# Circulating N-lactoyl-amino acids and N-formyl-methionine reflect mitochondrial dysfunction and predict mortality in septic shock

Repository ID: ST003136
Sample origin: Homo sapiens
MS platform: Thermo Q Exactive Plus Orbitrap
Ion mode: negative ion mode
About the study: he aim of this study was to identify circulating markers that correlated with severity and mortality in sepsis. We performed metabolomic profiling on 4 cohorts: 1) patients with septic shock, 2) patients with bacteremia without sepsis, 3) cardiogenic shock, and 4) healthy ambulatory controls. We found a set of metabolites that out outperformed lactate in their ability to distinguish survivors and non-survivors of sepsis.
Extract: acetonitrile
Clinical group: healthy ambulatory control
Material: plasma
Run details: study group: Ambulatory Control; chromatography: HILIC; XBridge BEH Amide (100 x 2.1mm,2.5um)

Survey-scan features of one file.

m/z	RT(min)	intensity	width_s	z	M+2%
147.030	3.25	1.7e5	11	-	-
175.025	3.25	1.7e5	15	-	-
271.083	3.25	1.7e5	12	-	-
383.013	3.25	1.6e5	8	-	-
443.257	3.25	1.5e5	17	1	31
342.734	3.25	1.5e5	9	-	-
282.778	3.25	1.5e5	12	-	-
386.715	3.25	1.4e5	9	-	-
257.078	3.25	1.4e5	8	-	-
343.995	3.25	1.3e5	14	-	-
384.718	3.25	1.2e5	11	-	-
398.104	3.25	1.1e5	13	-	-
400.692	3.25	1.1e5	9	-	-
166.860	3.25	1.1e5	11	-	-
330.754	3.25	1.0e5	9	-	-
329.152	3.25	1.0e5	12	-	-
224.819	3.25	9.6e4	11	-	-
231.028	3.25	9.4e4	13	-	-
200.986	3.25	8.7e4	13	-	-
199.001	3.25	8.6e4	12	-	-
288.770	3.25	8.3e4	9	-	-
444.674	3.25	8.3e4	9	-	-
460.648	3.25	7.5e4	11	-	-
346.728	3.25	7.4e4	9	-	-
292.071	3.25	7.3e4	9	-	-
297.064	3.25	7.3e4	6	-	-
257.043	3.25	5.9e4	11	-	-
112.896	3.25	5.6e4	17	-	-
385.010	3.25	5.4e4	8	-	-
153.030	3.25	5.2e4	7	-	-
217.012	3.25	5.1e4	17	-	-
273.038	3.25	4.9e4	7	-	-
520.603	3.25	4.2e4	7	-	-
138.890	3.25	4.1e4	13	-	-
303.068	3.25	3.9e4	7	-	-
198.071	3.25	3.7e4	11	-	-
160.025	3.25	3.4e4	21	-	-
303.048	3.25	3.3e4	12	-	-
488.193	3.27	6.1e5	11	1	-
166.835	3.27	5.4e5	17	-	-
433.127	3.27	4.6e5	13	1	27
220.971	3.27	4.0e5	15	-	-
168.832	3.27	2.7e5	14	-	-
217.027	3.27	2.7e5	9	-	-
190.054	3.27	2.4e5	9	-	-
250.072	3.27	2.2e5	12	-	-
193.062	3.27	2.1e5	11	-	-
149.025	3.27	2.1e5	7	-	-
188.093	3.27	2.0e5	13	-	-
211.061	3.27	1.9e5	12	-	-
167.002	3.27	1.7e5	19	-	-
135.045	3.27	1.6e5	12	-	-
371.105	3.27	1.5e5	13	-	-
275.036	3.27	1.5e5	12	-	-
115.004	3.27	1.4e5	17	-	-
271.041	3.27	1.3e5	12	-	-
175.001	3.27	1.2e5	8	-	-
199.805	3.27	1.1e5	15	-	-
347.038	3.27	1.0e5	9	-	-
167.108	3.27	1.0e5	9	-	-
207.087	3.27	1.0e5	11	-	-
180.067	3.27	8.9e4	12	-	-
255.087	3.27	8.6e4	12	-	-
342.078	3.27	8.6e4	13	-	-
219.024	3.27	7.8e4	12	-	-
262.060	3.27	7.5e4	9	-	-
250.982	3.27	7.2e4	12	-	-
250.093	3.27	6.6e4	11	-	-
291.075	3.27	6.6e4	8	-	-
243.028	3.27	6.6e4	11	-	-
221.053	3.27	6.4e4	9	-	-
373.102	3.27	6.4e4	12	-	-
327.067	3.27	5.2e4	11	-	-
500.636	3.27	5.1e4	6	-	-
404.687	3.27	4.9e4	9	-	-
458.651	3.27	4.7e4	11	-	-
83.014	3.27	4.6e4	30	-	-
469.141	3.27	4.3e4	11	-	-
192.088	3.27	3.9e4	13	-	-
176.039	3.29	5.4e5	12	-	-
173.004	3.29	3.4e5	12	-	-
158.939	3.29	2.0e5	15	-	-
151.113	3.29	1.2e5	11	-	-
465.250	3.29	1.2e5	12	-	-
136.863	3.29	1.2e5	40	-	-
186.077	3.29	1.0e5	11	-	-
125.900	3.29	9.6e4	17	-	-
313.120	3.29	9.6e4	12	-	-
186.002	3.29	8.2e4	6	-	-
112.091	3.29	8.2e4	9	-	-
273.007	3.29	7.6e4	8	-	-
151.022	3.29	7.5e4	7	-	-
173.057	3.29	6.2e4	14	-	-
277.033	3.29	5.7e4	12	-	-
127.897	3.29	5.6e4	20	-	-
112.012	3.29	5.5e4	11	-	-
240.028	3.29	5.5e4	7	-	-
241.030	3.29	5.4e4	8	-	-
346.118	3.29	4.7e4	12	-	-
129.024	3.29	4.7e4	7	-	-
221.970	3.29	4.6e4	11	-	-
165.838	3.29	4.5e4	7	-	-
495.297	3.29	4.3e4	18	-	-
375.145	3.29	4.3e4	14	-	-
172.098	3.29	4.0e4	29	-	-
107.025	3.29	3.6e4	29	-	-
208.935	3.31	6.6e5	15	-	-
132.868	3.31	3.8e5	44	-	-
315.042	3.31	3.7e5	15	-	-
134.865	3.31	2.3e5	43	-	-
393.156	3.31	2.3e5	12	-	-
277.089	3.31	1.1e5	7	-	-
184.005	3.31	1.0e5	8	-	-
278.975	3.31	9.5e4	16	-	-
161.842	3.31	8.3e4	14	-	-
197.046	3.31	7.9e4	14	-	-
209.934	3.31	7.9e4	14	-	-
311.912	3.31	6.2e4	14	-	-
159.845	3.31	5.7e4	20	-	-
94.030	3.31	4.9e4	22	-	-
134.037	3.31	4.6e4	8	-	-
191.108	3.31	4.0e4	6	-	-
170.829	3.31	3.9e4	8	-	-
238.967	3.31	3.5e4	5	-	-
164.058	3.33	6.7e5	8	-	-
210.932	3.33	2.8e5	14	-	-
312.909	3.33	2.7e5	13	-	-
276.978	3.33	2.5e5	14	-	-
200.034	3.33	2.1e5	7	-	-
329.923	3.33	1.3e5	14	-	-
214.997	3.33	8.9e4	20	-	-
202.032	3.33	7.1e4	7	-	-
220.062	3.33	6.9e4	13	-	-
330.919	3.35	5.6e5	17	1	46
275.982	3.35	5.5e4	11	-	-
92.926	3.35	4.3e4	16	-	-
172.958	3.37	7.2e4	36	-	-
257.925	3.37	6.2e4	30	-	-
346.092	3.37	5.4e4	8	-	-
310.116	3.37	4.9e4	7	-	-
286.912	3.37	4.2e4	14	-	-
300.968	3.37	3.6e4	20	-	-
367.055	3.37	2.9e4	7	-	-
258.921	3.41	2.6e5	25	-	-
245.078	3.41	1.6e5	9	-	-
253.019	3.41	6.0e4	15	-	-
276.932	3.43	1.1e5	26	-	-
187.019	3.43	7.5e4	14	-	-
158.119	3.43	6.7e4	9	-	-
162.042	3.43	3.5e4	12	-	-
583.257	3.43	3.3e4	7	-	-
276.055	3.43	2.9e4	7	-	-
185.022	3.45	2.1e5	15	-	-
114.031	3.45	2.0e5	9	-	-
193.013	3.45	1.7e5	9	-	-
97.005	3.45	1.1e5	9	-	-
195.011	3.45	4.9e4	9	-	-
305.055	3.47	2.3e5	9	1	39
158.034	3.47	3.3e4	6	-	-
293.055	3.49	4.2e4	8	-	-
257.078	3.49	3.7e4	6	-	-
599.321	3.52	1.1e5	6	-	-
621.305	3.52	5.2e4	5	-	-
248.024	3.52	2.8e4	8	-	-
619.289	3.54	4.4e5	6	1	-
597.305	3.54	1.5e5	5	1	-
232.925	3.54	4.8e4	20	-	-
595.289	3.56	3.1e5	6	1	-
215.015	3.56	2.0e5	9	-	-
217.012	3.56	8.6e4	9	-	-
237.113	3.56	5.9e4	6	-	-
837.508	3.56	3.1e4	18	-	-
332.077	3.58	3.6e4	9	-	-
515.286	3.58	3.4e4	5	-	-
262.620	3.60	1.8e5	6	2	-
125.900	3.60	5.9e4	12	-	-
474.177	3.60	5.3e4	8	-	-
325.093	3.60	4.6e4	8	-	-
445.208	3.60	4.3e4	6	-	-
204.030	3.60	3.1e4	8	-	-
77.016	3.62	3.1e5	8	-	-
183.052	3.62	2.1e5	11	-	-
243.135	3.62	6.6e4	4	-	-
694.667	3.62	5.3e4	11	-	-
836.008	3.62	4.7e4	18	1	-
293.066	3.62	4.5e4	7	-	-
839.337	3.62	3.3e4	19	-	-
462.990	3.62	3.2e4	13	-	-
118.059	3.62	2.9e4	19	-	-
263.628	3.64	6.3e5	7	2	-
528.264	3.64	3.8e5	7	1	-
199.954	3.64	1.2e5	30	-	-
217.062	3.64	1.1e5	6	-	-
350.088	3.64	9.6e4	6	-	-
282.991	3.64	7.7e4	7	-	-
99.926	3.64	7.7e4	26	-	-
252.088	3.64	7.5e4	6	-	-
280.993	3.64	6.9e4	7	-	-
498.991	3.64	4.5e4	13	-	-
316.970	3.64	4.1e4	5	-	-
218.941	3.64	3.4e4	20	-	-
303.012	3.64	3.0e4	10	-	-
139.985	3.66	3.1e5	11	-	-
197.958	3.66	2.5e5	30	-	-
193.979	3.66	1.9e5	27	-	-
197.973	3.66	1.2e5	27	-	-
114.056	3.66	8.6e4	20	-	-
200.951	3.66	7.5e4	27	-	-
611.380	3.66	7.4e4	10	-	-
108.920	3.66	7.4e4	26	-	-
167.035	3.66	6.8e4	10	-	-
138.988	3.66	6.4e4	19	-	-
318.968	3.66	6.2e4	6	-	-
302.928	3.66	5.2e4	24	-	-
258.992	3.68	4.9e5	6	-	-
140.976	3.68	4.8e5	26	-	-
142.973	3.68	4.7e5	25	-	-
87.973	3.68	3.5e5	26	-	-
89.970	3.68	2.7e5	26	-	-
195.976	3.68	2.7e5	25	-	-
302.115	3.68	2.3e5	4	-	-
150.056	3.68	2.1e5	6	-	-
74.940	3.68	2.0e5	26	-	-
281.103	3.68	1.8e5	5	-	-
145.062	3.68	1.8e5	6	-	-
144.970	3.68	1.6e5	26	-	-
125.946	3.68	1.3e5	24	-	-
123.949	3.68	1.2e5	28	-	-
299.080	3.68	1.1e5	5	-	-
288.779	3.68	1.0e5	16	-	-
188.083	3.68	9.8e4	6	-	-
124.040	3.68	8.1e4	21	-	-
838.006	3.68	8.1e4	22	-	-
106.923	3.68	7.0e4	26	-	-
133.061	3.68	5.6e4	11	-	-
291.210	3.68	5.1e4	10	-	-
126.056	3.68	4.5e4	22	-	-
498.325	3.68	4.3e4	10	-	-
301.982	3.68	4.2e4	14	-	-
142.051	3.70	6.7e5	12	1	-
128.035	3.70	6.6e5	10	-	-
112.999	3.70	5.6e5	9	1	13
112.986	3.70	4.3e5	11	-	-
166.018	3.70	4.1e5	6	-	-
145.051	3.70	3.8e5	9	-	-
158.082	3.70	3.7e5	7	-	-
307.048	3.70	3.6e5	5	2	-
119.045	3.70	3.5e5	10	-	-
105.019	3.70	3.3e5	10	-	-
173.082	3.70	2.7e5	10	-	-
159.066	3.70	2.5e5	10	-	-
187.098	3.70	2.3e5	10	-	-
126.031	3.70	2.2e5	12	-	-
196.029	3.70	2.2e5	5	-	-
127.015	3.70	2.1e5	16	-	-
130.051	3.70	2.0e5	14	-	-
222.077	3.70	1.8e5	6	-	-
108.030	3.70	1.7e5	10	-	-
178.051	3.70	1.6e5	11	-	-
112.015	3.70	1.5e5	12	-	-
615.103	3.70	1.5e5	5	-	-
357.083	3.70	1.1e5	6	-	-
431.229	3.70	1.1e5	5	-	-
157.062	3.70	9.7e4	11	-	-
120.049	3.70	9.6e4	11	-	-
123.048	3.70	9.5e4	12	-	-
157.051	3.70	8.8e4	10	-	-
245.013	3.70	8.2e4	6	-	-
156.030	3.70	7.7e4	9	-	-
121.033	3.70	7.2e4	7	-	-
156.067	3.70	6.7e4	15	-	-
201.113	3.70	6.4e4	9	-	-
90.011	3.70	6.3e4	10	-	-
121.044	3.70	6.0e4	6	-	-
127.051	3.70	4.3e4	12	-	-
836.674	3.70	3.9e4	18	3	-
88.004	3.72	7.0e5	11	-	-
300.039	3.72	6.8e5	5	-	-
129.056	3.72	6.5e5	21	1	-
196.048	3.72	4.8e5	5	-	-
273.008	3.72	4.7e5	5	-	-
144.067	3.72	4.6e5	6	-	-
275.023	3.72	4.5e5	4	-	-
144.030	3.72	4.3e5	6	-	-
283.264	3.72	3.6e5	20	1	-
145.014	3.72	3.5e5	15	-	-
152.002	3.72	3.4e5	5	-	-
167.108	3.72	3.0e5	5	-	-
407.171	3.72	2.9e5	11	-	-
210.033	3.72	2.8e5	4	-	-
254.040	3.72	2.7e5	5	-	-
267.087	3.72	2.6e5	4	-	-
79.957	3.72	2.5e5	5	-	-
281.249	3.72	2.4e5	15	1	-
279.233	3.72	2.3e5	15	1	-
129.037	3.72	2.2e5	5	-	-
147.066	3.72	2.1e5	5	-	-
228.043	3.72	2.1e5	4	-	-
183.139	3.72	2.0e5	4	-	-
186.114	3.72	2.0e5	4	-	-
159.030	3.72	2.0e5	10	-	-
241.120	3.72	2.0e5	15	-	-
260.033	3.72	2.0e5	4	-	-
189.004	3.72	1.9e5	6	-	-
251.021	3.72	1.9e5	5	-	-
72.993	3.72	1.9e5	17	-	-
211.098	3.72	1.8e5	5	-	-
215.010	3.72	1.8e5	48	-	-
177.023	3.72	1.6e5	4	-	-
253.043	3.72	1.5e5	4	-	-
252.080	3.72	1.3e5	4	-	-
332.017	3.72	1.3e5	5	-	-
123.056	3.72	1.3e5	5	-	-
217.035	3.72	1.3e5	7	-	-
217.072	3.72	1.1e5	5	-	-
137.024	3.72	1.1e5	17	-	-
143.071	3.72	1.1e5	38	-	-
91.051	3.72	1.0e5	17	-	-
328.998	3.72	1.0e5	10	-	-
288.010	3.72	1.0e5	5	-	-
284.991	3.72	9.7e4	5	-	-
269.212	3.72	9.6e4	17	-	-
180.067	3.72	9.2e4	5	-	-
171.066	3.72	7.7e4	14	-	-
267.124	3.72	7.1e4	12	-	-
123.020	3.72	7.1e4	19	-	-
185.082	3.72	7.0e4	16	-	-
122.025	3.72	6.9e4	46	-	-
172.062	3.72	6.7e4	9	-	-
253.217	3.72	6.6e4	19	-	-
99.045	3.72	6.6e4	9	-	-
134.013	3.72	6.3e4	9	-	-
98.036	3.72	6.3e4	6	-	-
141.031	3.72	6.1e4	19	-	-
405.156	3.72	6.1e4	10	-	-
233.045	3.72	5.6e4	9	-	-
138.020	3.72	5.2e4	20	-	-
170.046	3.72	5.1e4	6	-	-
173.046	3.72	5.0e4	19	-	-
297.244	3.72	4.8e4	16	-	-
191.056	3.72	4.7e4	5	-	-
199.098	3.72	4.4e4	9	-	-
303.233	3.72	4.4e4	10	-	-
140.035	3.72	4.3e4	14	-	-
100.041	3.72	4.3e4	10	-	-
172.098	3.72	3.9e4	11	-	-
241.965	3.72	3.9e4	17	-	-
169.087	3.72	3.8e4	15	-	-
136.040	3.72	3.8e4	34	-	-
139.051	3.72	3.8e4	6	-	-
134.036	3.72	3.8e4	26	-	-
138.031	3.72	3.7e4	11	-	-
185.118	3.72	3.4e4	15	-	-
132.030	3.72	3.4e4	17	-	-
143.046	3.72	3.2e4	6	-	-
115.040	3.74	5.1e5	14	-	-
253.083	3.74	3.8e5	5	-	-
180.034	3.74	3.6e5	5	-	-
629.118	3.74	2.9e5	6	1	-
195.033	3.74	1.6e5	6	-	-
158.046	3.74	1.3e5	9	-	-
112.040	3.74	1.2e5	19	-	-
171.103	3.74	9.0e4	36	-	-
110.025	3.74	8.9e4	24	-	-
267.035	3.74	7.7e4	15	-	-
141.056	3.74	7.5e4	6	-	-
159.103	3.74	7.3e4	10	-	-
137.036	3.74	7.3e4	47	-	-
227.202	3.74	5.5e4	41	-	-
155.046	3.74	5.3e4	9	-	-
127.077	3.74	4.1e4	11	-	-
241.217	3.74	4.1e4	11	-	-
295.808	3.74	4.0e4	19	-	-
131.035	3.77	4.8e5	14	1	-
305.055	3.77	4.1e5	9	1	-
139.007	3.77	2.9e5	5	-	-
312.908	3.77	2.9e5	7	1	43
254.939	3.77	2.2e5	38	-	-
128.047	3.77	1.9e5	7	-	-
234.931	3.77	1.5e5	10	-	-
278.938	3.77	1.2e5	10	1	46
175.025	3.77	9.6e4	14	-	-
509.239	3.77	9.3e4	10	-	-
356.916	3.77	9.3e4	17	-	-
230.997	3.77	9.1e4	6	-	-
395.128	3.77	9.0e4	7	-	-
311.912	3.77	7.4e4	10	-	-
242.961	3.77	7.0e4	24	-	-
236.928	3.77	6.1e4	33	-	-
380.905	3.77	5.8e4	10	-	-
259.921	3.77	5.7e4	27	-	-
277.942	3.77	5.6e4	16	-	-
406.976	3.77	5.4e4	5	-	-
164.023	3.77	5.4e4	5	-	-
222.991	3.77	5.3e4	14	-	-
300.968	3.77	5.1e4	6	-	-
233.935	3.77	4.6e4	14	-	-
97.030	3.77	2.9e4	22	-	-
100.004	3.79	3.5e5	9	-	-
230.023	3.79	2.4e5	5	-	-
